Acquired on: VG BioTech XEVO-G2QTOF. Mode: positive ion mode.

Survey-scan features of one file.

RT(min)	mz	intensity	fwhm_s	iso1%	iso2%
4.92	421.183	5.0e2	1	-	-
4.93	581.211	5.0e2	2	-	-
4.93	133.101	4.8e2	1	-	-
4.93	163.038	5.5e2	1	-	-
4.93	629.191	3.9e2	3	-	-
4.93	457.203	6.8e2	3	-	-
4.93	493.189	3.7e2	3	-	-
4.94	128.951	3.8e2	2	-	-
4.94	611.181	3.9e2	3	24	-
4.94	834.266	7.8e2	1	-	-
4.94	439.205	4.6e2	1	-	-
4.95	439.189	4.9e2	1	32	-
4.95	621.254	4.7e2	1	46	-
4.96	169.977	3.9e2	2	-	-
4.97	449.109	4.2e2	2	-	-
4.97	835.278	6.7e2	2	30	-
4.97	565.203	4.9e2	1	-	-
4.97	565.215	5.4e2	2	-	-
4.97	621.261	6.0e2	2	34	-
4.97	130.967	5.1e2	7	-	-
4.97	211.170	4.4e2	3	-	-
4.98	648.218	1.1e3	1	-	-
4.98	547.191	6.8e2	2	-	-
4.98	565.224	4.8e2	1	-	-
4.99	449.113	4.2e2	1	-	-
5.00	529.196	1.1e3	1	-	-
5.00	629.180	3.9e2	2	-	-
5.00	589.142	5.7e2	1	-	-
5.00	761.123	5.2e2	0	-	-
5.01	1151.338	1.1e3	0	-	-
5.01	648.183	6.8e2	1	-	-
5.01	610.174	5.3e2	1	-	-
5.01	1152.364	8.3e2	1	-	-
5.01	1152.317	5.5e2	1	64	-
5.01	511.201	6.6e2	1	-	-
5.01	666.195	5.2e2	1	-	-
5.02	589.155	4.7e2	1	-	-
5.02	492.171	5.2e2	2	-	-
5.02	1153.316	4.3e2	1	-	-
5.03	492.179	8.9e2	1	32	-
5.03	628.169	9.1e2	1	-	-
5.03	648.177	8.2e2	1	-	-
5.03	761.142	4.0e2	1	-	-
5.03	568.223	3.8e2	1	-	-
5.03	439.178	3.9e2	4	-	-
5.03	463.171	3.7e2	1	-	-
5.03	666.188	7.0e2	1	-	-
5.04	1153.352	1.1e3	3	-	-
5.04	191.143	8.4e2	3	-	-
5.04	586.247	5.8e2	1	-	-
5.04	163.039	5.2e2	5	-	-
5.04	581.205	4.9e2	1	-	-
5.04	1252.320	6.7e2	4	-	-
5.04	586.234	5.2e2	2	32	-
5.04	568.216	4.6e2	1	-	-
5.05	481.194	1.1e3	2	-	-
5.05	648.196	4.3e2	1	-	-
5.05	649.183	4.1e2	2	-	-
5.05	1171.347	8.5e2	1	-	-
5.05	666.196	7.9e2	1	-	-
5.05	763.130	5.6e2	1	-	-
5.05	1053.371	5.4e2	2	-	-
5.05	547.193	7.5e2	1	-	-
5.05	1251.283	6.7e2	2	-	-
5.05	1071.385	5.7e2	3	-	-
5.05	761.127	5.5e2	1	-	-
5.05	551.224	4.1e2	2	-	-
5.05	551.234	4.3e2	1	-	-
5.05	1249.809	3.6e2	1	-	-
5.06	586.252	4.2e2	1	-	-
5.06	1171.365	1.1e3	1	-	-
5.06	1154.344	4.4e2	1	-	-
5.06	497.223	5.9e2	1	-	-
5.06	761.115	3.9e2	1	-	-
5.06	465.192	3.8e2	1	-	-
5.06	666.184	9.2e2	3	-	-
5.06	492.177	6.3e2	1	-	-
5.07	595.194	5.0e2	1	-	-
5.07	590.144	4.1e2	2	-	-
5.07	530.205	3.6e2	1	-	-
5.07	763.135	5.3e2	3	-	-
5.08	551.234	4.0e2	1	-	-
5.08	498.217	6.5e2	2	-	-
5.08	1071.400	5.0e2	1	-	-
5.08	498.225	4.9e2	1	52	-
5.08	725.376	7.0e2	2	45	-
5.08	1251.275	4.1e2	2	-	-
5.08	243.103	3.8e2	1	-	-
5.09	1152.334	9.0e2	1	-	-
5.09	485.250	4.4e2	2	-	-
5.09	546.200	6.5e2	1	-	-
5.09	1134.362	4.3e2	1	-	-
5.09	560.273	3.6e2	1	-	-
5.10	591.142	3.8e2	1	-	-
5.10	595.186	8.8e2	2	44	-
5.10	540.212	4.3e2	2	-	-
5.10	595.177	1.0e3	1	-	-
5.10	628.165	3.9e2	1	-	-
5.10	1017.376	8.7e2	1	-	-
5.10	483.192	3.8e2	1	-	-
5.11	614.200	1.0e3	2	41	-
5.11	521.197	4.4e2	1	-	-
5.11	539.203	7.5e2	2	-	-
5.11	1231.296	6.0e2	1	-	-
5.11	634.238	4.4e2	1	-	-
5.11	163.037	4.2e2	1	-	-
5.11	1116.346	4.0e2	1	-	-
5.11	464.171	5.0e2	1	-	-
5.11	637.178	7.5e2	2	-	-
5.11	763.132	4.5e2	2	-	-
5.11	539.211	9.3e2	3	-	-
5.11	1258.378	5.1e2	1	44	-
5.12	591.148	6.4e2	1	-	-
5.12	637.176	6.0e2	2	-	-
5.12	439.141	4.5e2	1	-	-
5.12	1035.375	4.5e2	2	-	-
5.12	1231.310	4.1e2	1	-	-
5.12	627.154	3.8e2	1	-	-
5.12	634.216	1.1e3	2	-	-
5.12	1134.338	1.1e3	2	46	-
5.12	650.183	1.1e3	1	-	-
5.12	507.169	3.8e2	2	-	-
5.13	550.209	1.1e3	4	-	-
5.13	1257.372	9.6e2	2	-	-
5.13	1117.311	6.8e2	1	-	-
5.13	643.186	5.1e2	2	-	-
5.13	1151.319	3.8e2	1	69	-
5.13	509.133	4.9e2	1	-	-
5.13	464.175	4.6e2	1	39	-
5.13	473.160	3.8e2	1	-	-
5.13	512.185	9.1e2	1	-	-
5.13	521.202	3.9e2	1	-	-
5.13	664.120	3.7e2	1	-	-
5.13	1134.314	5.3e2	1	-	-
5.13	624.157	4.5e2	1	-	-
5.13	439.137	4.2e2	1	-	-
5.14	333.094	7.4e2	1	-	-
5.14	643.192	5.0e2	1	-	-
5.14	634.232	4.2e2	1	-	-
5.14	379.101	5.8e2	3	-	-
5.14	375.109	4.8e2	3	-	-
5.14	670.218	4.7e2	1	-	-
5.14	445.165	4.1e2	1	-	-
5.14	545.191	4.4e2	2	-	-
5.14	1035.353	3.7e2	1	65	-
5.14	650.191	9.1e2	1	-	-
5.14	1020.372	5.9e2	2	-	-
5.14	624.147	4.5e2	2	-	-
5.15	625.151	1.0e3	2	-	-
5.15	591.135	9.1e2	2	-	-
5.15	401.123	4.3e2	0	-	-
5.15	333.099	5.4e2	2	-	-
5.15	610.163	4.5e2	2	-	-
5.15	626.266	3.9e2	2	-	-
5.15	624.138	4.1e2	1	-	-
5.15	1256.345	3.6e2	0	-	-
5.15	643.184	4.5e2	1	-	-
5.16	1089.377	9.4e2	2	-	-
5.16	1134.327	5.5e2	1	-	-
5.16	566.201	4.3e2	2	-	-
5.16	554.242	3.8e2	2	-	-
5.16	1118.327	3.7e2	1	-	-
5.16	439.138	5.3e2	2	-	-
5.16	1213.280	3.8e2	1	-	-
5.16	581.205	9.5e2	1	33	-
5.16	626.262	8.5e2	3	-	-
5.16	512.183	5.8e2	1	-	-
5.16	551.219	3.7e2	2	-	-
5.17	1089.362	8.5e2	2	71	32
5.17	1116.311	1.1e3	1	-	-
5.17	525.165	4.2e2	1	-	-
5.17	625.163	4.2e2	1	-	-
5.17	633.208	7.5e2	1	-	-
5.17	1090.393	4.4e2	2	-	-
5.17	111.020	4.3e2	3	-	-
5.17	537.217	1.0e3	3	-	-
5.18	163.038	3.8e2	3	-	-
5.18	581.215	5.9e2	2	-	-
5.18	507.166	3.7e2	1	-	-
5.18	581.195	5.6e2	3	-	-
5.19	633.231	5.8e2	1	-	-
5.19	763.129	4.2e2	1	-	-
5.19	565.201	1.0e3	1	-	-
5.19	663.121	7.5e2	2	-	-
5.19	1089.375	5.3e2	1	-	-
5.19	483.191	4.2e2	1	-	-
5.19	634.219	4.2e2	3	-	-
5.19	593.168	5.6e2	3	-	-
5.19	581.210	6.4e2	2	-	-
5.19	545.190	3.7e2	1	-	-
5.20	611.179	1.1e3	3	-	-
5.20	158.961	4.8e2	5	-	-
5.20	646.251	7.5e2	3	-	-
5.20	625.163	4.4e2	2	-	-
5.22	1133.333	7.5e2	2	-	-
5.22	611.193	5.9e2	3	-	-
5.22	670.228	4.5e2	2	-	-
5.23	663.112	7.9e2	3	-	-
5.23	612.255	4.6e2	3	-	-
5.23	623.148	1.0e3	4	-	-
5.23	473.159	5.6e2	2	-	-
5.23	630.279	5.4e2	2	-	-
5.23	612.273	3.8e2	2	-	-
5.23	670.207	4.1e2	2	-	-
5.23	111.021	4.0e2	2	-	-
5.23	1115.302	6.8e2	3	-	-
5.23	1134.340	4.7e2	3	-	-
5.23	1213.288	4.3e2	1	-	-
5.23	554.241	6.2e2	3	-	-
5.24	525.176	8.5e2	4	-	-
5.24	1115.351	4.2e2	1	-	-
5.24	1020.370	4.9e2	1	22	-
5.24	473.153	4.3e2	2	-	-
5.24	589.134	4.3e2	1	-	-
5.24	1133.316	4.6e2	1	-	-
5.24	163.039	4.2e2	1	-	-
5.24	670.216	5.9e2	1	-	-
5.24	611.159	7.3e2	1	-	-
5.24	642.169	6.6e2	1	-	-
5.24	643.191	6.1e2	4	-	-
5.24	527.187	5.5e2	3	-	-
5.24	483.198	5.4e2	0	-	-
5.25	595.190	4.7e2	2	-	-
5.25	554.250	4.2e2	1	-	-
5.25	637.328	4.3e2	1	-	-
5.26	594.167	5.6e2	1	-	-
5.26	761.253	4.7e2	2	-	-
5.26	690.209	4.2e2	1	38	-
5.26	627.178	8.0e2	2	-	-
5.26	1019.348	5.0e2	1	-	-
5.27	1139.337	5.1e2	1	-	-
5.27	747.140	4.6e2	1	-	-
5.27	612.160	4.4e2	2	-	-
5.27	636.320	8.6e2	2	-	-
5.27	579.189	4.8e2	1	-	-
5.27	449.196	5.0e2	1	-	-
5.27	595.165	4.1e2	1	-	-
5.28	1118.337	7.2e2	0	-	-
5.28	467.184	4.6e2	1	-	-
5.28	163.039	3.8e2	4	-	-
5.28	1117.359	8.3e2	1	-	-
5.28	598.203	6.6e2	1	-	-
5.28	530.213	6.6e2	3	-	-
5.28	1140.364	6.3e2	3	-	-
5.28	595.182	5.5e2	0	-	-
5.28	1140.381	5.1e2	1	-	-
5.28	530.221	5.1e2	1	-	-
5.29	608.173	4.9e2	1	-	-
5.29	484.190	4.0e2	1	-	-
5.29	467.163	4.9e2	4	-	-
5.29	1039.417	4.1e2	2	-	-
5.29	608.144	5.6e2	1	-	-
5.29	1219.318	4.5e2	1	-	-
5.29	573.136	7.4e2	2	-	-
5.29	225.145	4.1e2	1	-	-
5.30	1218.289	6.4e2	1	-	-
5.30	747.145	5.8e2	1	-	-
5.30	597.200	1.0e3	1	-	-
5.30	513.201	9.2e2	1	-	-
5.30	612.167	5.8e2	1	-	-
5.30	749.103	3.6e2	1	-	-
5.31	467.188	4.2e2	1	-	-
5.31	573.155	5.6e2	1	-	-
5.31	632.178	4.4e2	2	35	-
5.31	158.964	4.1e2	2	-	-
5.31	573.147	6.2e2	1	-	-
5.31	608.145	4.0e2	1	-	-
5.31	1217.318	1.0e3	1	-	-
5.31	529.215	8.3e2	1	-	-
5.31	475.176	7.3e2	4	-	-
5.31	745.138	4.7e2	2	-	-
5.31	1218.349	5.8e2	1	-	-
5.32	1039.409	4.4e2	1	-	-
5.32	1120.341	8.1e2	2	38	-
5.32	1218.330	5.8e2	1	-	-
5.32	583.211	3.9e2	1	-	-
5.32	583.222	5.9e2	1	-	-
5.32	495.197	6.0e2	2	-	-
5.32	111.019	4.0e2	1	-	-
5.32	513.207	1.1e3	2	-	-
5.32	1022.391	5.6e2	1	-	-
5.32	1218.311	5.5e2	2	-	-
5.33	737.331	1.1e3	1	-	-
5.33	466.199	8.4e2	2	-	-
5.33	311.238	5.5e2	1	-	-
5.33	158.961	4.1e2	2	-	-
5.33	621.179	7.3e2	1	-	-
5.33	612.173	4.0e2	2	-	-
5.33	363.104	1.0e3	1	32	-
5.33	659.380	4.2e2	2	-	-
5.33	565.216	6.4e2	2	-	-
5.34	576.300	5.2e2	1	-	-
5.34	454.271	4.3e2	1	-	-
5.34	557.215	4.1e2	1	-	-
5.34	611.161	1.0e3	2	-	-
5.34	467.200	4.0e2	1	-	-
5.34	1021.361	6.0e2	1	-	-
5.34	311.240	5.1e2	3	-	-
5.35	738.352	5.3e2	2	-	-
5.35	583.213	4.2e2	1	-	-
5.35	622.185	4.4e2	1	-	-
5.35	659.390	4.8e2	1	-	-
5.35	1022.408	3.8e2	2	-	-
5.36	583.228	4.0e2	1	49	-
5.36	454.278	3.6e2	1	-	-
5.36	621.187	4.4e2	2	-	-
5.36	484.202	8.1e2	1	-	-
5.36	651.206	5.7e2	1	-	-
5.36	581.204	4.0e2	1	-	-
5.37	644.201	4.0e2	4	-	-
5.37	158.960	6.9e2	1	-	-
5.37	646.266	5.8e2	1	-	-
5.37	655.190	3.9e2	1	-	-
5.37	613.197	7.5e2	3	49	-
5.37	595.182	6.4e2	1	-	-
5.37	628.273	4.9e2	1	-	-
5.38	484.208	6.8e2	1	-	-
5.38	554.257	6.7e2	1	-	-
5.38	169.086	4.4e2	1	-	-
5.38	628.261	4.9e2	1	-	-
5.38	186.957	4.1e2	2	-	-
5.39	595.186	8.1e2	2	-	-
5.39	607.151	4.5e2	2	-	-
5.39	110.019	3.7e2	2	-	-
5.39	185.156	4.1e2	1	-	-
5.39	607.143	3.8e2	1	-	-
5.39	650.209	4.9e2	1	-	-
5.39	650.180	4.0e2	1	-	-
5.39	581.202	3.8e2	1	-	-
5.40	288.061	3.9e2	3	-	-
5.40	610.171	4.4e2	1	47	-
5.40	494.196	3.7e2	0	-	-
5.40	579.204	6.6e2	1	-	-
5.40	110.021	4.0e2	2	-	-
5.40	646.282	3.7e2	1	-	-
5.41	495.207	6.3e2	1	-	-
5.41	130.965	3.8e2	3	-	-
5.41	513.217	4.0e2	1	-	-
5.41	158.961	1.0e3	4	-	-
5.41	158.003	4.9e2	3	-	-
5.41	169.977	4.3e2	1	-	-
5.42	579.191	1.0e3	2	43	-
5.42	111.020	8.9e2	5	-	-
5.42	553.242	3.9e2	1	-	-
5.42	513.242	4.0e2	2	-	-
5.43	666.196	5.3e2	1	-	-
5.43	466.273	4.0e2	1	-	-
5.43	613.193	3.7e2	1	-	-
5.43	638.209	5.0e2	1	-	-
5.43	591.173	3.7e2	1	-	-
5.44	547.201	5.6e2	1	-	-
5.44	503.209	6.4e2	5	-	-
5.44	593.172	1.1e3	1	-	-
5.44	638.190	6.8e2	1	-	-
5.44	155.108	4.3e2	2	-	-
5.44	466.265	8.4e2	3	-	-
5.44	638.198	5.5e2	3	-	-
5.44	541.233	4.4e2	1	-	-
5.44	609.163	3.8e2	2	-	-
5.44	169.086	3.7e2	1	-	-
5.45	499.215	4.5e2	1	-	-
5.45	1250.332	9.9e2	1	-	-
5.45	513.222	7.8e2	2	-	-
5.45	494.295	4.2e2	1	-	-
5.45	1053.400	3.8e2	1	-	-
5.45	567.224	7.1e2	1	-	-
5.45	594.171	4.1e2	3	61	-
5.45	634.311	3.7e2	1	-	-
5.45	513.234	3.8e2	1	48	-
5.46	466.273	5.3e2	1	-	-
5.46	487.191	5.0e2	2	-	-
5.46	495.201	6.0e2	2	-	-
5.46	1171.382	5.6e2	1	19	-
5.46	639.179	5.1e2	2	-	-
5.46	481.222	4.9e2	2	-	-
5.46	611.184	3.6e2	2	-	-
5.46	494.300	6.0e2	3	-	-
5.46	628.164	8.1e2	3	21	-
5.46	567.200	4.6e2	1	-	-
5.47	466.255	5.0e2	1	-	-
5.47	481.189	3.8e2	2	-	-
5.47	1072.395	5.9e2	1	33	-
5.47	295.103	6.9e2	2	-	-
5.47	494.288	4.8e2	2	-	-
5.47	763.150	4.3e2	1	-	-
5.47	259.078	3.8e2	1	-	-
5.47	1291.342	4.6e2	1	-	-
5.47	569.220	3.7e2	2	-	-
5.47	579.181	3.7e2	1	-	-
5.47	163.038	4.7e2	2	-	-
5.48	548.201	3.7e2	1	-	-
5.48	1071.374	7.7e2	2	-	-
5.48	569.228	4.9e2	4	-	-
5.48	668.179	4.6e2	2	-	-
5.48	1035.382	4.1e2	2	-	-
5.48	500.198	3.6e2	1	-	-
5.48	1133.326	5.1e2	1	-	-
5.48	1291.325	5.3e2	2	59	27
5.48	1071.406	8.2e2	1	-	-
5.48	1290.340	6.6e2	1	-	-
